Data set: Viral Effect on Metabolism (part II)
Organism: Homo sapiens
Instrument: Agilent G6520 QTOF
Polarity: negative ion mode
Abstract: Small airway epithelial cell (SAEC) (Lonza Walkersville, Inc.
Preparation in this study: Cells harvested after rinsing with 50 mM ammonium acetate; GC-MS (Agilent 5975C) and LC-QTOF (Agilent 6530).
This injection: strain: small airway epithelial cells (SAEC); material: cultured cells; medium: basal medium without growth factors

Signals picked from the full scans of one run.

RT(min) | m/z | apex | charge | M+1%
11.68 | 406.248 | 1.7e3 | - | -
11.70 | 220.889 | 3.3e3 | - | -
11.70 | 194.061 | 1.8e3 | - | -
11.72 | 305.039 | 3.1e3 | - | -
11.72 | 365.231 | 2.6e3 | - | -
11.72 | 474.263 | 2.3e3 | - | -
11.72 | 450.299 | 1.7e3 | - | -
11.73 | 254.959 | 5.1e3 | - | -
11.73 | 263.106 | 2.2e3 | - | -
11.73 | 325.024 | 1.9e3 | - | -
11.75 | 291.102 | 3.1e3 | - | -
11.75 | 512.314 | 2.0e3 | - | -
11.75 | 276.054 | 1.6e3 | - | -
11.75 | 377.193 | 1.6e3 | - | -
11.77 | 276.943 | 2.0e3 | - | -
11.77 | 275.055 | 1.8e3 | - | -
11.77 | 351.095 | 1.8e3 | - | -
11.78 | 180.999 | 4.0e3 | - | -
11.78 | 120.036 | 3.2e3 | - | -
11.78 | 227.101 | 2.3e3 | - | -
11.78 | 445.269 | 2.0e3 | - | -
11.78 | 394.976 | 2.0e3 | - | -
11.78 | 292.914 | 2.0e3 | - | -
11.78 | 195.045 | 1.7e3 | - | -
11.78 | 485.291 | 1.7e3 | - | -
11.78 | 386.821 | 1.6e3 | - | -
11.82 | 270.931 | 2.3e3 | - | -
11.82 | 235.182 | 2.3e3 | - | -
11.83 | 311.179 | 2.3e3 | - | -
11.83 | 420.256 | 1.7e3 | - | -
11.85 | 132.999 | 2.7e3 | - | -
11.85 | 502.251 | 2.0e3 | - | -
11.87 | 637.353 | 1.9e3 | - | -
11.87 | 165.025 | 1.7e3 | - | -
11.88 | 529.287 | 2.8e3 | - | -
11.88 | 287.227 | 2.3e3 | - | -
11.88 | 502.337 | 1.7e3 | - | -
11.90 | 205.059 | 2.9e3 | - | -
11.90 | 460.297 | 2.6e3 | - | -
11.90 | 495.289 | 1.9e3 | - | -
11.92 | 531.287 | 2.8e3 | 1 | 53
11.92 | 344.985 | 2.6e3 | - | -
11.92 | 351.095 | 1.9e3 | - | -
11.92 | 287.093 | 1.7e3 | - | -
11.92 | 504.285 | 1.6e3 | - | -
11.93 | 261.128 | 2.9e3 | - | -
11.95 | 492.294 | 1.8e3 | - | -
11.95 | 545.291 | 1.6e3 | - | -
11.97 | 420.249 | 1.7e3 | - | -
11.97 | 609.350 | 1.7e3 | - | -
11.98 | 192.958 | 3.8e3 | - | -
11.98 | 174.061 | 3.4e3 | - | -
11.98 | 325.025 | 2.0e3 | - | -
11.98 | 491.277 | 2.0e3 | - | -
12.00 | 591.336 | 2.4e3 | - | -
12.00 | 462.282 | 2.1e3 | - | -
12.00 | 445.268 | 2.0e3 | - | -
12.00 | 404.232 | 1.7e3 | - | -
12.00 | 347.273 | 1.6e3 | - | -
12.02 | 365.234 | 2.7e3 | - | -
12.02 | 337.229 | 2.0e3 | - | -
12.03 | 194.986 | 2.0e3 | - | -
12.03 | 235.113 | 1.9e3 | - | -
12.03 | 295.182 | 1.8e3 | - | -
12.05 | 530.306 | 2.3e3 | - | -
12.05 | 263.107 | 1.9e3 | - | -
12.05 | 419.230 | 1.9e3 | - | -
12.05 | 393.189 | 1.7e3 | - | -
12.05 | 556.321 | 1.7e3 | - | -
12.07 | 418.255 | 2.6e3 | - | -
12.08 | 755.456 | 2.0e3 | - | -
12.08 | 498.274 | 1.9e3 | - | -
12.08 | 636.361 | 1.7e3 | - | -
12.08 | 492.299 | 1.7e3 | - | -
12.08 | 352.866 | 1.6e3 | - | -
12.10 | 231.981 | 3.0e3 | - | -
12.10 | 365.228 | 2.9e3 | - | -
12.10 | 543.298 | 2.0e3 | - | -
12.12 | 473.281 | 3.3e3 | - | -
12.12 | 311.184 | 1.8e3 | - | -
12.12 | 297.201 | 1.8e3 | - | -
12.12 | 504.283 | 1.6e3 | - | -
12.13 | 271.028 | 2.5e3 | - | -
12.13 | 423.316 | 2.0e3 | - | -
12.13 | 238.097 | 1.8e3 | - | -
12.15 | 202.055 | 5.0e3 | - | -
12.15 | 494.299 | 3.8e3 | - | -
12.15 | 474.266 | 2.4e3 | - | -
12.15 | 583.354 | 2.3e3 | - | -
12.15 | 592.328 | 1.9e3 | - | -
12.17 | 365.235 | 3.0e3 | - | -
12.17 | 625.395 | 2.1e3 | - | -
12.17 | 189.010 | 2.1e3 | - | -
12.17 | 351.094 | 1.8e3 | - | -
12.18 | 461.290 | 5.2e3 | - | -
12.18 | 132.014 | 2.9e3 | - | -
12.18 | 405.318 | 1.9e3 | - | -
12.18 | 441.293 | 1.8e3 | - | -
12.18 | 354.859 | 1.7e3 | - | -
12.18 | 544.303 | 1.6e3 | - | -
12.20 | 582.370 | 4.2e3 | - | -
12.20 | 245.045 | 3.5e3 | - | -
12.20 | 304.172 | 3.2e3 | - | -
12.20 | 201.025 | 3.1e3 | - | -
12.20 | 537.337 | 2.8e3 | - | -
12.20 | 165.035 | 1.7e3 | - | -
12.21 | 446.258 | 2.0e3 | - | -
12.21 | 469.272 | 1.7e3 | - | -
12.21 | 361.190 | 1.6e3 | - | -
12.23 | 262.076 | 2.4e3 | - | -
12.23 | 275.109 | 2.4e3 | - | -
12.23 | 178.985 | 2.2e3 | - | -
12.23 | 382.209 | 1.7e3 | - | -
12.25 | 503.279 | 4.4e3 | - | -
12.25 | 192.070 | 3.1e3 | - | -
12.25 | 220.067 | 3.1e3 | - | -
12.25 | 512.324 | 2.6e3 | - | -
12.25 | 460.307 | 2.4e3 | - | -
12.25 | 608.384 | 2.4e3 | - | -
12.25 | 486.252 | 2.4e3 | - | -
12.25 | 530.300 | 2.1e3 | - | -
12.25 | 609.359 | 2.0e3 | - | -
12.25 | 565.319 | 1.8e3 | - | -
12.25 | 399.150 | 1.7e3 | - | -
12.25 | 375.186 | 1.7e3 | - | -
12.25 | 235.110 | 1.6e3 | - | -
12.25 | 518.286 | 1.6e3 | - | -
12.27 | 291.103 | 3.4e3 | - | -
12.27 | 462.278 | 2.5e3 | - | -
12.27 | 540.315 | 2.3e3 | - | -
12.27 | 375.192 | 1.9e3 | - | -
12.27 | 483.329 | 1.7e3 | - | -
12.28 | 475.301 | 3.3e3 | - | -
12.28 | 532.301 | 1.9e3 | - | -
12.28 | 252.971 | 1.9e3 | - | -
12.30 | 165.040 | 3.0e3 | - | -
12.30 | 325.028 | 2.1e3 | - | -
12.30 | 255.022 | 1.7e3 | - | -
12.31 | 502.344 | 1.8e3 | - | -
12.31 | 664.363 | 1.6e3 | - | -
12.33 | 473.275 | 3.2e3 | - | -
12.33 | 477.320 | 2.0e3 | - | -
12.35 | 512.318 | 2.7e3 | - | -
12.35 | 223.022 | 2.7e3 | - | -
12.35 | 325.201 | 2.2e3 | - | -
12.35 | 495.295 | 2.1e3 | - | -
12.35 | 555.307 | 1.6e3 | - | -
12.36 | 599.377 | 3.6e3 | - | -
12.36 | 529.288 | 3.1e3 | - | -
12.36 | 465.331 | 2.8e3 | - | -
12.36 | 143.109 | 2.6e3 | - | -
12.36 | 194.058 | 2.2e3 | - | -
12.36 | 377.191 | 1.8e3 | - | -
12.36 | 337.223 | 1.7e3 | - | -
12.38 | 663.367 | 3.1e3 | - | -
12.38 | 120.036 | 3.1e3 | - | -
12.38 | 485.294 | 2.3e3 | - | -
12.38 | 210.917 | 2.0e3 | - | -
12.38 | 308.106 | 1.8e3 | - | -
12.38 | 318.148 | 1.7e3 | - | -
12.38 | 277.056 | 1.7e3 | - | -
12.40 | 173.959 | 3.8e3 | - | -
12.40 | 151.030 | 3.7e3 | - | -
12.40 | 460.289 | 2.5e3 | - | -
12.40 | 263.050 | 2.0e3 | - | -
12.40 | 545.294 | 2.0e3 | - | -
12.40 | 344.994 | 1.8e3 | - | -
12.40 | 500.269 | 1.7e3 | - | -
12.40 | 351.093 | 1.7e3 | - | -
12.40 | 308.100 | 1.6e3 | - | -
12.41 | 463.293 | 3.5e3 | - | -
12.41 | 423.323 | 2.6e3 | - | -
12.41 | 468.277 | 2.5e3 | - | -
12.41 | 637.349 | 2.4e3 | - | -
12.41 | 295.185 | 2.1e3 | - | -
12.41 | 557.325 | 2.1e3 | - | -
12.43 | 89.026 | 3.5e3 | - | -
12.43 | 391.248 | 2.9e3 | - | -
12.43 | 583.354 | 2.0e3 | - | -
12.43 | 518.292 | 1.6e3 | - | -
12.45 | 196.995 | 3.3e3 | - | -
12.45 | 444.247 | 3.1e3 | - | -
12.45 | 252.973 | 2.3e3 | - | -
12.45 | 333.262 | 2.2e3 | - | -
12.45 | 188.942 | 2.0e3 | - | -
12.45 | 519.294 | 1.8e3 | - | -
12.45 | 194.060 | 1.6e3 | - | -
12.46 | 490.288 | 2.9e3 | - | -
12.46 | 273.031 | 2.7e3 | - | -
12.46 | 474.259 | 2.4e3 | - | -
12.46 | 483.338 | 2.2e3 | - | -
12.46 | 347.274 | 2.0e3 | - | -
12.46 | 420.255 | 1.9e3 | - | -
12.46 | 323.217 | 1.8e3 | - | -
12.48 | 334.147 | 2.5e3 | - | -
12.48 | 445.271 | 2.2e3 | - | -
12.48 | 286.049 | 1.7e3 | - | -
12.48 | 404.234 | 1.6e3 | - | -
12.50 | 503.278 | 4.2e3 | - | -
12.50 | 261.059 | 4.0e3 | - | -
